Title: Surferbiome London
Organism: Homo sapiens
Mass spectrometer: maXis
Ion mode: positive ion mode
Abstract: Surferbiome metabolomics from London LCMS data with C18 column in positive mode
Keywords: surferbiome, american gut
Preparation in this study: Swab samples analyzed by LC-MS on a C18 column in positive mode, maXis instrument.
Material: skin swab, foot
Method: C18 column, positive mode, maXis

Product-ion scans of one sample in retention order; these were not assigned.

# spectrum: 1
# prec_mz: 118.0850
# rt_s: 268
Peak m/z;Intensity
74.9723;110
81.1141;43
102.1358;31
104.0167;91
118.0850;1000
$$$$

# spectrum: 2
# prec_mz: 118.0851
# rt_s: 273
Peak m/z;Intensity
100.1128;169
102.9430;62
114.8561;145
118.0875;1000
$$$$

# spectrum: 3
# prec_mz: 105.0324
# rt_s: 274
Peak m/z;Intensity
81.4475;26
88.6075;60
105.0333;1000
$$$$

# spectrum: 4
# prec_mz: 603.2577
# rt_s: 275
Peak m/z;Intensity
79.0523;125
113.0925;130
115.0095;138
119.0826;123
135.1116;130
160.9863;138
169.0835;136
170.1190;146
181.0891;123
200.1069;138
203.1242;138
209.1172;128
213.1175;175
229.0970;128
231.1173;128
233.0767;136
245.1349;128
261.1077;241
291.1572;245
293.2085;125
309.1729;187
309.2094;144
337.1042;200
364.1709;130
365.1366;1000
366.1366;424
381.2239;123
387.2948;136
390.1951;218
401.2190;329
515.1317;132
550.2985;130
583.3522;142
587.2865;148
601.2137;123
601.2934;142
$$$$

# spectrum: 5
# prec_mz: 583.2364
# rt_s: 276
Peak m/z;Intensity
81.0282;111
95.0508;121
109.0306;113
109.0680;114
115.0713;111
119.0848;118
123.1163;146
143.1080;111
161.0216;129
165.0956;118
169.0990;111
177.0537;136
180.0819;113
201.0697;113
201.1286;180
205.0837;116
213.1255;308
223.1338;190
225.0710;116
233.0736;114
239.1261;114
255.1692;148
267.1548;238
345.1775;121
419.1332;113
439.2323;162
453.7692;137
523.2154;155
524.2048;151
526.2991;114
549.3142;130
563.3218;113
565.3072;132
581.3367;146
581.3645;153
583.2354;1000
$$$$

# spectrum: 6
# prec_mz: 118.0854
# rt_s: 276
Peak m/z;Intensity
116.9598;199
118.0851;1000
118.1084;216
118.1139;209
$$$$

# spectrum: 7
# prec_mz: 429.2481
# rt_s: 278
Peak m/z;Intensity
99.0792;669
125.0939;942
127.0736;628
145.0478;512
149.0565;719
149.0953;488
156.1031;488
163.0729;942
164.0806;488
167.1093;595
175.0781;554
187.0979;611
188.1135;496
193.1290;562
217.0764;488
239.1334;653
242.1430;744
243.1321;727
247.1488;554
271.2831;496
295.0542;521
304.0819;554
334.0997;669
344.6938;488
360.7006;653
387.1930;521
395.2755;1000
397.2829;884
409.2496;496
411.2346;926
411.2954;562
412.2192;521
412.2757;620
413.2486;777
427.2376;752
429.2476;909
$$$$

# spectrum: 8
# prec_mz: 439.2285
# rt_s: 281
Peak m/z;Intensity
95.0509;143
111.0429;149
113.0608;123
126.0205;147
138.1414;134
144.0919;151
167.0657;143
171.0355;134
173.1059;117
184.0786;123
186.0771;119
225.1069;119
233.0777;162
248.0967;177
249.1426;281
251.1242;128
253.1822;117
261.1514;125
289.1735;140
303.1573;123
321.1561;121
341.2115;140
357.2546;117
358.1193;125
364.1710;119
370.1586;166
382.2726;128
407.2421;138
407.3103;166
412.2234;128
418.2101;155
421.3571;194
423.1720;134
423.2332;128
437.2454;149
439.2336;1000
$$$$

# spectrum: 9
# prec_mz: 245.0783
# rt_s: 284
Peak m/z;Intensity
81.0676;94
97.0968;54
127.0380;52
135.1163;72
137.1294;95
143.1034;80
145.0863;55
163.1504;70
167.1095;55
183.1024;81
183.1414;97
184.1031;50
187.1173;61
203.0564;83
205.1153;58
206.0844;50
207.1473;50
209.1232;106
211.1299;87
215.1422;88
224.0720;79
226.0984;123
226.1881;64
227.1188;58
227.1680;88
229.1846;46
230.0400;21
232.0947;90
232.7918;39
238.7620;84
245.0804;1000
$$$$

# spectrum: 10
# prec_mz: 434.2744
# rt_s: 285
Peak m/z;Intensity
97.1046;183
118.0827;222
121.0387;178
125.0940;281
149.1344;189
155.1073;294
165.0550;181
166.1319;186
171.1050;231
175.0968;183
188.1492;219
189.1157;217
214.1404;181
227.1287;772
228.1346;228
229.1421;197
229.2116;178
229.7446;183
241.1916;186
243.0939;225
245.1338;211
246.1626;186
254.2146;208
279.1948;189
279.2380;225
306.1414;183
334.1365;183
370.6755;197
395.1074;239
399.2374;1000
400.2355;503
415.2321;347
415.2653;236
416.2285;217
432.2919;197
434.2736;392
$$$$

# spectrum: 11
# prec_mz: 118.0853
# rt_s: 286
Peak m/z;Intensity
91.0511;91
114.6900;146
114.8625;70
118.0850;1000
$$$$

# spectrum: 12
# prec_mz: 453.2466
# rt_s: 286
Peak m/z;Intensity
99.0852;136
125.0605;107
126.0539;103
133.1020;103
139.0685;129
144.1062;107
150.0971;103
159.1153;103
169.1275;116
189.1101;116
191.1411;102
195.0302;103
209.1176;254
211.1488;103
223.1042;107
227.1310;182
229.1272;125
233.0794;174
233.1223;116
240.2320;125
241.1358;111
261.1546;114
264.1119;116
265.1518;116
345.0447;107
348.1793;123
353.2869;111
354.7268;152
356.3573;109
360.0970;109
416.2490;109
417.2513;140
433.2685;160
441.7148;118
451.2650;218
453.2450;1000
$$$$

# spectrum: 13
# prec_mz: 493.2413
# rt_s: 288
Peak m/z;Intensity
95.0470;520
99.0436;413
119.1238;311
121.0692;289
121.0976;307
129.0916;311
135.1162;311
140.0686;351
143.1049;458
144.0903;324
149.0905;405
155.1079;369
160.0243;280
169.0860;280
175.1439;307
183.1250;320
189.1119;284
189.1592;302
192.0821;316
224.0940;289
237.1518;284
244.1330;293
267.0467;280
269.1852;280
283.1710;284
302.0541;280
305.1367;662
337.1084;307
363.2231;293
442.2704;444
454.3411;476
461.2866;293
472.2377;338
491.2470;453
491.3132;365
493.2452;1000
$$$$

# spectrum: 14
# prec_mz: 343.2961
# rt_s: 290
Peak m/z;Intensity
105.0317;46
163.0745;288
164.0778;41
240.2328;1000
241.2352;173
242.2379;47
343.2974;220
$$$$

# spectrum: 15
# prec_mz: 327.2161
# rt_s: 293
Peak m/z;Intensity
93.0680;420
96.0886;376
99.0832;446
101.0558;465
111.0785;478
127.0760;357
127.1096;401
133.0699;357
143.1081;427
149.0978;408
152.1130;369
153.1297;388
174.9941;478
175.1098;554
179.1070;644
187.0926;363
189.1210;363
199.1184;363
200.1098;478
203.1044;465
225.2024;376
229.1054;497
229.1934;433
247.2020;357
253.0937;401
254.1511;522
259.0522;401
263.2010;401
269.1372;1000
275.2000;357
281.2077;363
283.1277;382
291.1924;592
309.2113;675
311.2673;446
327.2127;815
$$$$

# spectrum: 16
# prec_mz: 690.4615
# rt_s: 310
Peak m/z;Intensity
125.0582;119
133.0833;124
151.1101;121
151.9708;108
155.0841;126
167.1099;118
171.1373;1000
172.1434;215
177.0908;202
185.1157;109
191.1053;113
199.1295;113
227.1255;200
230.1513;132
253.1347;151
275.1405;111
283.1543;214
299.1625;146
333.2029;114
337.1019;166
338.1158;180
352.2264;109
365.1354;136
379.2083;271
429.2949;113
433.2496;132
457.2269;111
469.2560;114
605.2989;113
613.2820;146
639.3383;131
671.3580;122
673.4256;144
675.3571;164
687.4495;166
690.4619;596
$$$$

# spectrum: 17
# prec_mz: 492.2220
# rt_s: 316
Peak m/z;Intensity
95.0449;291
95.0798;273
123.0779;282
125.0968;370
127.1112;278
128.0704;291
137.0998;300
141.1268;286
149.0202;507
149.0620;313
159.0267;414
163.0744;1000
165.1210;278
167.0680;401
170.0151;295
171.1352;485
183.0684;348
187.0706;278
188.0752;326
189.1252;516
193.1606;423
195.0688;308
207.1268;326
223.1275;282
237.0789;339
249.1487;322
249.1777;304
289.1826;308
295.1804;295
308.2171;291
353.3126;278
357.2891;330
427.3527;308
469.0805;286
473.3762;278
489.3004;375
$$$$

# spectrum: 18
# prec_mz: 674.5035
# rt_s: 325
Peak m/z;Intensity
111.0791;204
117.0890;513
125.9580;170
138.0597;178
154.1005;170
163.0749;534
175.0939;183
175.1342;254
199.1692;1000
200.1717;241
214.1170;173
227.1274;238
228.1384;314
229.1212;175
233.1723;254
235.2030;209
251.1614;181
337.1845;262
339.2134;170
343.1521;212
365.1299;283
368.2223;280
381.2047;228
410.3047;194
418.2549;212
465.3669;241
473.2364;170
487.3452;209
525.2876;183
600.3212;199
611.3857;202
632.2563;267
658.4828;175
671.4352;249
672.4968;202
674.5012;788
$$$$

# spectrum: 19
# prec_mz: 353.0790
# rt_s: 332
Peak m/z;Intensity
76.0659;572
85.0989;750
93.0019;548
95.0819;1000
120.0805;536
121.0999;715
123.0811;572
124.0932;822
133.0699;488
135.1186;631
148.1261;750
174.1380;679
175.1257;679
181.0918;750
190.1175;762
203.1725;488
269.1887;619
279.2411;488
291.2393;810
295.1911;774
304.0337;595
305.2168;572
311.1070;655
324.1399;512
326.0753;560
330.1152;762
331.3135;715
334.2090;488
337.2284;726
339.1512;631
343.3336;500
351.1130;703
351.1419;750
351.1717;464
351.2147;703
351.2405;726
$$$$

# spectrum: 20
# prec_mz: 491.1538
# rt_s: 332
Peak m/z;Intensity
89.0591;36
90.0599;37
105.0314;166
132.0990;67
149.0601;168
150.0631;36
160.9902;67
171.1110;34
179.0009;35
184.0695;54
191.2016;35
197.0110;65
199.1725;41
201.1291;34
236.9990;41
256.1356;35
267.0589;90
268.1591;38
273.0722;38
281.0700;36
283.0308;56
283.2180;37
285.1885;36
333.6532;38
334.0963;1000
335.1005;158
336.0904;64
363.0698;58
371.0864;90
378.2183;43
389.0891;42
403.1729;36
439.3160;44
475.1093;110
476.1048;106
478.1659;48
$$$$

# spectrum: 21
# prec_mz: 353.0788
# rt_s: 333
Peak m/z;Intensity
103.0761;609
113.0926;448
121.0692;600
125.0939;514
149.0614;419
153.0903;543
155.1064;486
161.1327;562
165.0931;886
165.1340;533
175.1335;647
175.1677;543
190.0982;428
211.0910;495
213.1262;524
217.1849;695
221.1252;514
223.1220;600
254.1891;581
261.2112;619
262.2158;514
271.2079;438
277.2184;505
280.2318;476
311.1194;705
313.2599;514
328.2108;724
334.2743;533
334.3055;524
337.1954;457
343.1678;495
350.8140;638
351.1174;457
351.1753;486
351.2237;505
353.0770;1000
$$$$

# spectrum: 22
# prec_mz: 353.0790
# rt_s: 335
Peak m/z;Intensity
95.0858;410
96.0886;443
107.0862;451
109.0664;598
123.0810;394
131.0846;418
151.0728;394
153.0928;492
162.0601;606
163.1221;541
166.1215;721
167.1839;533
189.1210;394
190.1585;418
220.1567;443
221.1104;344
245.2276;336
249.2283;377
261.2220;475
263.2242;443
276.2231;467
277.2085;361
287.2061;369
293.2228;459
301.2221;459
311.1595;361
313.1156;344
319.1451;590
319.2233;361
329.2019;369
331.3044;434
335.1715;443
337.2386;459
351.1810;492
351.2200;771
353.0765;1000
$$$$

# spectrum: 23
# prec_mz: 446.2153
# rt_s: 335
Peak m/z;Intensity
86.0940;177
109.0224;107
109.0618;73
109.0971;73
129.0872;82
130.0896;91
130.1608;80
131.1597;78
132.1001;1000
132.1228;93
133.1020;142
143.1461;80
145.1197;83
149.0580;128
154.9752;84
155.1014;82
175.1458;74
186.0961;84
191.0971;92
198.0315;75
201.1476;157
228.1263;88
231.1335;80
279.1513;80
281.2376;79
302.1682;74
315.1943;74
334.0962;91
339.0815;96
383.2954;92
385.2165;79
427.2694;169
429.2126;74
430.3294;133
435.7939;80
444.3537;179
$$$$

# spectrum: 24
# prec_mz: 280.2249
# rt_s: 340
Peak m/z;Intensity
83.0855;147
93.0671;132
95.0819;52
97.1007;102
106.0684;60
107.0842;55
109.0639;53
109.0988;70
111.1161;63
113.1285;62
115.0757;67
123.1137;74
142.1253;64
150.8726;53
151.1071;78
155.1436;117
162.1310;58
165.1289;137
175.1478;59
178.0710;58
179.1443;55
183.1359;82
187.0247;54
193.1168;60
193.1582;58
196.0588;75
205.1607;53
207.1214;55
221.0426;64
221.1194;87
222.2322;53
223.2053;62
225.1862;52
245.2245;98
263.2340;58
280.2263;1000
$$$$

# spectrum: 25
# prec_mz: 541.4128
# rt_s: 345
Peak m/z;Intensity
85.0993;143
87.0408;85
89.0596;102
99.1154;56
115.0735;63
125.1005;56
127.1522;67
135.0399;62
154.0954;62
169.1974;197
170.1957;91
177.1129;85
181.1211;57
195.1330;56
199.1694;1000
200.1729;155
201.1656;76
204.8589;60
209.1115;62
209.1575;74
215.1620;90
227.1302;64
227.2019;239
230.1151;65
231.2310;178
232.2380;181
243.0905;57
243.1937;60
353.2195;62
376.1989;69
457.2652;72
465.2914;56
525.3594;213
533.8287;94
534.3421;84
539.3716;86
$$$$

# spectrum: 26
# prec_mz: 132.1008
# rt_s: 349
Peak m/z;Intensity
86.0963;817
105.0696;134
132.1014;1000
$$$$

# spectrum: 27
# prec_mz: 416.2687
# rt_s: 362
Peak m/z;Intensity
89.0577;38
133.0851;83
151.0949;279
319.2850;1000
320.2893;189
336.3125;101
337.3155;36
$$$$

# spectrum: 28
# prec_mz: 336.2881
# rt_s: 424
Peak m/z;Intensity
84.0860;13
89.0591;8
107.0369;10
136.0143;8
137.8543;9
143.0154;9
151.0974;10
153.1273;10
153.1470;9
165.0166;8
169.1922;12
169.9584;8
177.2048;10
179.1045;9
194.1153;10
203.8588;8
222.7482;9
252.1429;11
278.2191;8
282.1253;9
285.1282;11
289.6877;8
298.3004;8
301.3707;9
306.8060;8
319.2827;19
321.2690;10
328.2651;11
336.2885;1000
$$$$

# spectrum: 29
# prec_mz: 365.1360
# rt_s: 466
Peak m/z;Intensity
89.0627;31
99.1168;30
106.0396;22
107.0368;25
151.0962;26
157.1006;32
160.0997;20
162.1612;24
166.1777;36
168.1928;21
195.1189;34
209.1200;33
223.1842;25
225.1187;26
225.2529;22
245.1683;28
251.0390;25
264.2506;27
278.1358;30
284.2692;24
288.0083;26
295.0132;26
308.7131;38
312.9044;25
321.1260;24
325.1746;42
325.6515;26
326.1252;32
347.3201;27
349.1982;28
360.0703;35
363.2983;43
365.1375;1000
$$$$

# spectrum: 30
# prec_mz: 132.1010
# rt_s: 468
Peak m/z;Intensity
86.0949;639
87.0983;211
106.0662;87
114.9562;41
121.0232;159
124.9604;137
132.1003;1000
$$$$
